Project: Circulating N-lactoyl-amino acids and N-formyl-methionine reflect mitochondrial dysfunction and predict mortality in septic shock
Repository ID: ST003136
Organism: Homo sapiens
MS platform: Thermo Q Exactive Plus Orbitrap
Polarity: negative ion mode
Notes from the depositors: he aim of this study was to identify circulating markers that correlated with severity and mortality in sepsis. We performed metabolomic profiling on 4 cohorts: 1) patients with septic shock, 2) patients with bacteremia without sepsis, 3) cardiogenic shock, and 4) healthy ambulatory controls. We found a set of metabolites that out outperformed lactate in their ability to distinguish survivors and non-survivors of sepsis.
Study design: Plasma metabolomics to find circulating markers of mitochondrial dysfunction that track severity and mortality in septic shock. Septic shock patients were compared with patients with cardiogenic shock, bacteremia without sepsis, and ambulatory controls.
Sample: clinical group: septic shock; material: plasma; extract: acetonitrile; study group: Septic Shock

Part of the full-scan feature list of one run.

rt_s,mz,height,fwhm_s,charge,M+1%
387,233.078,6.7e5,9,1,10
387,215.068,5.4e5,9,1,8
387,101.025,3.7e5,404,-,-
387,171.041,3.3e5,7,-,-
387,229.094,2.1e5,10,-,-
387,255.060,2.0e5,9,-,-
387,389.126,1.9e5,10,-,-
387,325.114,1.6e5,5,-,-
387,260.089,1.5e5,7,-,-
387,270.943,1.4e5,13,-,-
387,158.989,1.0e5,30,-,-
387,277.042,9.2e4,7,-,-
387,182.989,8.5e4,12,-,-
387,123.049,8.2e4,12,-,-
387,352.146,6.5e4,11,-,-
387,392.939,6.0e4,12,-,-
387,189.052,5.8e4,6,-,-
387,474.941,5.8e4,6,-,-
387,114.980,5.7e4,18,-,-
387,302.948,4.9e4,10,-,-
387,384.951,4.6e4,7,-,-
387,310.935,4.6e4,10,-,-
387,359.045,4.5e4,5,-,-
388,172.958,5.7e5,7,-,-
388,353.150,5.4e5,11,-,-
388,185.076,4.8e5,10,-,-
388,416.145,4.1e5,6,-,-
388,182.032,3.1e5,13,-,-
388,105.038,2.9e5,18,-,-
388,88.988,1.7e5,12,-,-
388,285.990,1.3e5,7,-,-
388,508.219,1.1e5,9,-,-
388,262.955,8.7e4,13,-,-
388,211.034,8.7e4,7,-,-
388,196.994,8.6e4,13,-,-
388,435.153,6.8e4,7,-,-
388,220.945,6.7e4,10,-,-
388,335.139,6.7e4,10,-,-
388,106.041,5.7e4,21,-,-
388,344.958,5.4e4,6,-,-
388,98.949,4.3e4,21,-,-
390,194.906,3.6e5,9,-,-
390,147.041,1.3e5,6,-,-
390,318.020,7.0e4,9,-,-
390,165.005,4.8e4,7,-,-
391,191.020,6.4e5,16,-,-
391,296.038,5.6e5,11,1,9
391,282.948,3.7e5,8,-,-
391,344.006,2.6e5,7,-,-
391,223.046,2.0e5,6,-,-
391,79.957,1.7e5,5,-,-
391,92.026,7.3e4,22,-,-
391,298.922,7.2e4,8,-,-
391,224.907,5.2e4,8,-,-
391,306.910,4.9e4,8,-,-
392,260.873,5.0e5,8,-,-
392,114.933,2.1e5,7,-,-
392,274.105,1.4e5,7,-,-
392,451.117,1.0e5,5,-,-
392,180.943,7.0e4,7,-,-
392,202.941,6.7e4,8,-,-
392,238.987,6.5e4,5,-,-
393,456.809,8.8e5,5,-,-
393,79.957,7.1e5,4,-,-
393,218.905,4.8e5,5,-,-
393,576.758,3.9e5,5,-,-
393,314.877,2.6e5,5,-,-
393,232.883,2.5e5,6,-,-
393,632.205,2.5e5,6,-,-
393,120.938,2.0e5,7,-,-
393,411.021,1.8e5,7,1,34
393,338.855,1.7e5,6,-,-
393,472.782,1.5e5,5,-,-
393,458.804,1.4e5,5,-,-
393,352.833,1.3e5,6,-,-
393,115.077,1.3e5,281,-,-
393,136.953,1.2e5,6,-,-
393,598.740,1.0e5,6,-,-
393,218.913,8.4e4,6,-,-
393,240.888,7.8e4,6,-,-
393,620.722,7.7e4,6,-,-
393,394.006,6.1e4,6,-,-
393,105.047,5.4e4,18,-,-
393,134.895,5.0e4,7,-,-
394,238.892,7.7e5,8,-,-
394,358.841,3.6e5,6,-,-
394,478.790,2.5e5,6,-,-
394,91.030,1.9e5,31,-,-
394,227.104,1.7e5,7,-,-
394,134.916,1.5e5,8,-,-
394,236.078,1.2e5,7,-,-
394,500.771,1.1e5,6,-,-
394,116.983,1.1e5,7,-,-
394,217.909,8.3e4,6,-,-
394,433.002,7.9e4,8,-,-
394,522.755,7.6e4,6,-,-
394,374.815,6.9e4,6,-,-
394,130.087,5.8e4,21,-,-
394,95.952,5.4e4,6,-,-
394,530.969,5.1e4,6,-,-
394,396.797,4.9e4,6,-,-
396,92.035,5.8e5,12,-,-
396,240.938,2.1e5,8,-,-
396,176.934,2.1e5,6,-,-
396,380.823,2.1e5,6,-,-
396,402.805,1.9e5,7,-,-
396,175.937,1.8e5,6,-,-
396,216.919,1.0e5,8,-,-
396,254.911,9.4e4,4,-,-
396,116.072,8.6e4,83,-,-
396,230.031,8.6e4,8,-,-
396,254.866,7.8e4,6,-,-
396,276.848,7.4e4,7,-,-
396,418.779,6.2e4,7,-,-
396,358.851,5.8e4,7,-,-
396,264.989,5.6e4,7,-,-
396,142.051,5.6e4,17,-,-
396,135.045,4.9e4,7,-,-
396,171.139,4.6e4,21,-,-
397,166.015,4.1e5,6,-,-
397,122.025,3.7e5,17,-,-
397,135.027,2.1e5,5,-,-
397,111.009,1.8e5,12,-,-
397,117.016,1.6e5,5,-,-
397,167.021,1.5e5,4,-,-
397,193.036,8.7e4,5,-,-
397,143.916,6.3e4,10,-,-
397,207.015,4.2e4,8,-,-
398,135.030,6.2e5,6,-,-
398,190.036,4.4e5,6,-,-
398,195.051,4.3e5,5,-,-
398,85.005,4.0e5,148,-,-
398,175.025,2.7e5,6,-,-
398,373.010,2.2e5,5,-,-
398,192.023,6.2e4,5,-,-
399,88.988,8.4e5,7,-,-
399,405.028,3.2e5,6,-,-
400,935.195,3.5e5,7,-,-
400,72.993,2.1e5,8,-,-
400,391.009,2.0e5,15,-,-
400,255.233,1.9e5,196,-,-
401,143.083,7.8e5,7,-,-
401,233.078,7.6e5,8,-,-
401,100.041,1.8e5,6,-,-
401,87.032,1.6e5,5,-,-
403,643.104,9.0e5,10,1,25
403,145.540,8.1e5,7,-,-
403,159.114,7.6e5,7,-,-
403,292.101,6.3e5,7,-,-
403,340.022,5.8e5,6,-,-
403,203.104,5.7e5,7,-,-
403,114.056,5.5e5,7,-,-
403,157.098,4.9e5,7,-,-
403,86.025,4.2e5,7,-,-
403,505.040,3.4e5,5,-,-
403,697.016,2.8e5,5,-,-
403,625.114,2.7e5,6,-,-
403,244.001,2.6e5,7,-,-
403,203.068,2.5e5,6,-,-
403,174.041,2.4e5,8,-,-
403,102.020,2.3e5,8,-,-
403,73.023,2.2e5,7,-,-
403,173.057,2.1e5,6,-,-
403,101.048,1.8e5,7,-,-
403,86.025,1.8e5,34,-,-
403,116.035,1.7e5,8,-,-
403,160.025,1.3e5,13,-,-
403,189.088,1.2e5,10,-,-
403,130.051,9.7e4,9,-,-
404,721.069,8.4e5,7,1,29
404,366.986,4.9e5,8,-,-
404,681.049,4.0e5,7,-,-
404,77.298,4.0e5,6,-,-
404,82.259,3.8e5,7,-,-
404,369.060,3.6e5,8,-,-
404,337.021,3.4e5,6,-,-
404,989.104,3.4e5,5,-,-
404,168.007,3.0e5,5,-,-
404,347.004,3.0e5,22,-,-
404,169.977,2.5e5,7,-,-
404,663.061,2.4e5,5,-,-
404,426.997,2.2e5,8,-,-
404,973.140,1.8e5,7,-,-
404,201.088,1.6e5,8,-,-
404,88.039,1.5e5,13,-,-
404,229.083,1.0e5,10,-,-
404,143.071,9.7e4,419,-,-
404,129.067,8.1e4,9,-,-
405,96.970,5.3e5,10,-,-
405,163.941,3.9e5,7,-,-
405,311.020,3.1e5,7,-,-
405,397.079,2.1e5,10,-,-
405,291.921,2.0e5,8,-,-
405,72.009,1.5e5,247,-,-
405,74.025,1.3e5,27,-,-
405,143.108,1.0e5,279,-,-
406,124.040,1.1e5,520,-,-
407,205.035,6.9e5,12,-,-
407,91.030,1.9e5,10,-,-
407,237.008,1.3e5,7,-,-
407,403.100,1.3e5,6,-,-
407,215.010,1.3e5,306,-,-
407,283.265,8.5e4,166,-,-
408,83.025,7.8e5,21,-,-
408,92.035,7.3e5,498,-,-
408,103.040,4.0e5,483,-,-
408,209.030,3.8e5,13,-,-
408,115.040,1.6e5,562,-,-
408,221.067,1.3e5,123,-,-
408,389.062,1.2e5,9,-,-
408,250.987,8.8e4,9,-,-
408,191.004,8.3e4,11,-,-
408,957.175,7.2e4,5,-,-
408,105.047,6.4e4,67,-,-
408,145.014,6.2e4,50,-,-
408,135.045,5.6e4,367,-,-
408,219.015,5.4e4,7,-,-
410,87.009,5.8e5,15,1,6
410,307.079,5.4e5,7,1,10
410,272.072,1.2e5,7,-,-
410,703.033,9.4e4,8,-,-
410,217.016,7.5e4,6,-,-
410,372.971,5.2e4,6,-,-
411,129.019,6.5e5,20,-,-
411,294.994,5.5e5,8,1,7
411,91.030,2.0e5,10,-,-
411,665.085,1.4e5,10,1,25
411,293.998,1.4e5,8,-,-
411,305.063,1.3e5,6,-,-
411,116.929,1.1e5,5,-,-
411,157.123,1.0e5,319,-,-
411,448.990,9.8e4,17,-,-
411,185.077,7.1e4,56,-,-
411,411.032,5.7e4,11,-,-
411,158.994,5.1e4,6,-,-
411,725.018,4.3e4,10,-,-
412,335.048,4.8e5,18,1,10
412,449.153,4.8e5,6,1,22
412,433.015,2.5e5,17,-,-
412,627.139,1.2e5,10,-,-
412,154.999,9.1e4,12,-,-
412,126.017,8.8e4,267,-,-
412,687.068,8.7e4,10,-,-
412,401.070,7.7e4,6,-,-
412,649.121,6.8e4,11,-,-
412,99.009,6.6e4,342,-,-
412,130.087,5.1e4,179,-,-
412,141.022,5.0e4,15,-,-
412,199.171,4.2e4,291,-,-
413,191.027,3.7e5,12,-,-
413,191.105,1.3e5,12,-,-
413,224.073,8.3e4,6,-,-
413,98.949,4.9e4,114,-,-
413,213.002,4.6e4,71,-,-
413,255.060,4.5e4,25,-,-
413,407.090,4.4e4,6,-,-
414,101.061,9.1e5,51,-,-
414,147.030,8.3e5,21,1,6
414,155.002,7.8e5,51,-,-
414,357.030,2.2e5,29,-,-
414,146.046,1.4e5,31,-,-
414,351.022,9.3e4,21,-,-
414,373.003,9.1e4,29,-,-
414,127.001,7.1e4,71,-,-
414,261.073,6.4e4,12,-,-
414,515.018,5.9e4,20,-,-
414,236.024,5.5e4,17,-,-
414,227.087,5.4e4,82,-,-
416,115.004,1.4e5,41,-,-
416,344.004,1.2e5,11,-,-
416,118.942,7.9e4,49,-,-
416,142.996,7.6e4,80,-,-
416,318.094,6.6e4,7,-,-
416,141.023,6.3e4,46,-,-
417,126.031,5.0e4,470,-,-
417,80.012,4.9e4,34,-,-
418,439.033,9.2e4,33,-,-
418,247.058,6.2e4,9,-,-
418,293.135,6.0e4,11,-,-
419,342.000,3.3e5,29,-,-
419,100.986,2.5e5,253,-,-
419,122.025,1.7e5,214,-,-
419,117.016,7.2e4,28,-,-
419,134.018,6.2e4,34,-,-
420,296.038,2.1e5,19,1,9
420,163.025,1.0e5,153,-,-
420,175.073,9.4e4,40,-,-
420,200.945,7.6e4,66,-,-
420,455.007,6.8e4,67,-,-
420,141.011,5.4e4,57,-,-
422,103.004,7.5e4,123,-,-
422,253.033,6.7e4,17,-,-
422,203.068,6.5e4,20,-,-
422,141.012,5.7e4,6,-,-
423,165.041,4.6e5,133,1,6
423,307.152,9.5e4,9,-,-
423,313.172,6.5e4,11,-,-
424,260.999,2.2e5,21,-,-
424,151.985,7.3e4,15,-,-
424,300.991,5.9e4,14,-,-
424,343.003,5.9e4,19,-,-
424,411.043,5.9e4,142,-,-
424,141.013,4.4e4,48,-,-
426,135.030,7.7e5,116,-,-
426,120.013,3.3e5,15,-,-
426,191.056,1.2e5,94,-,-
426,119.976,1.2e5,14,-,-
426,149.046,8.0e4,101,-,-
426,168.078,6.1e4,52,-,-
426,320.063,5.7e4,8,-,-
426,240.016,4.7e4,12,-,-
426,177.041,4.6e4,221,-,-
427,195.051,5.9e5,97,1,7
427,122.976,8.6e4,14,-,-
428,126.905,6.4e4,204,-,-
429,82.954,5.7e4,96,-,-
432,114.980,7.0e4,170,-,-
432,221.060,5.0e4,10,-,-
432,202.120,4.9e4,14,-,-
433,91.030,2.1e5,18,-,-
433,203.104,5.1e4,8,-,-
435,722.709,7.4e4,12,2,74
436,147.041,5.2e4,49,-,-
437,172.958,9.1e5,16,-,-
437,220.945,9.1e4,73,-,-
440,154.062,3.8e5,59,-,-
441,167.021,2.6e5,105,-,-
441,328.985,9.9e4,71,-,-
441,193.036,8.4e4,93,-,-
441,196.984,4.4e4,249,-,-
444,182.989,4.4e4,116,-,-
445,344.959,6.1e4,60,-,-
446,263.013,1.2e5,74,-,-
446,183.016,7.6e4,97,-,-
446,286.974,6.9e4,70,-,-
446,215.033,5.1e4,87,-,-
446,410.988,5.1e4,63,-,-
446,261.146,4.3e4,13,-,-
448,204.971,1.3e5,74,-,-
448,302.948,4.8e4,71,-,-
449,246.982,2.2e5,75,-,-
449,262.956,9.7e4,73,-,-
452,345.016,7.4e4,66,-,-
452,107.046,7.1e4,92,-,-
452,139.026,4.8e4,97,-,-
453,201.136,3.6e5,12,1,8
453,146.966,8.3e4,67,-,-
453,230.013,5.0e4,116,-,-
454,182.032,3.5e5,106,1,7
454,283.139,4.3e4,12,-,-
460,181.010,5.0e5,272,-,-
462,155.002,8.1e5,35,-,-
464,446.965,4.5e4,55,-,-
467,364.961,1.1e5,59,-,-
467,380.935,6.7e4,52,-,-
471,282.958,2.3e5,58,1,5
471,298.932,1.1e5,59,-,-
473,200.955,5.3e4,61,-,-
475,260.976,2.0e5,340,-,-
477,116.973,7.1e4,70,-,-
481,187.120,5.1e4,13,-,-
483,213.086,9.1e4,9,-,-
483,337.111,8.9e4,16,-,-
483,419.114,4.7e4,11,-,-
484,255.108,4.6e5,15,1,9
484,293.064,1.5e5,18,-,-
484,195.086,1.5e5,14,-,-
484,277.090,9.6e4,15,-,-
484,305.048,8.9e4,27,-,-
484,375.067,7.5e4,14,-,-
484,156.078,4.3e4,15,-,-
486,369.199,7.4e4,10,-,-
486,216.136,4.5e4,14,-,-
487,136.033,5.2e5,106,-,-
487,271.082,9.8e4,16,-,-
487,174.102,4.3e4,14,-,-
489,341.192,8.0e4,11,-,-
489,189.125,4.4e4,11,-,-
491,146.102,5.6e5,13,1,6
491,159.114,5.0e5,10,1,7
491,91.030,1.8e5,83,-,-
491,325.162,6.5e4,14,-,-
491,230.076,5.6e4,13,-,-
492,319.064,4.9e5,15,-,-
492,265.057,1.5e5,18,-,-
492,313.186,1.4e5,13,1,13
492,185.091,1.4e5,15,-,-
492,347.061,7.1e4,16,-,-
492,267.094,5.9e4,16,-,-
492,155.046,5.3e4,109,-,-
492,299.170,5.2e4,19,-,-
492,320.063,4.8e4,15,-,-
492,131.046,4.7e4,88,-,-
493,227.102,2.3e5,25,1,10
494,313.090,5.2e4,15,-,-
496,191.011,4.6e4,32,-,-
502,278.001,4.3e4,99,-,-
512,173.130,6.7e4,13,-,-
514,216.929,1.1e5,302,-,-
515,78.959,6.1e5,333,-,-
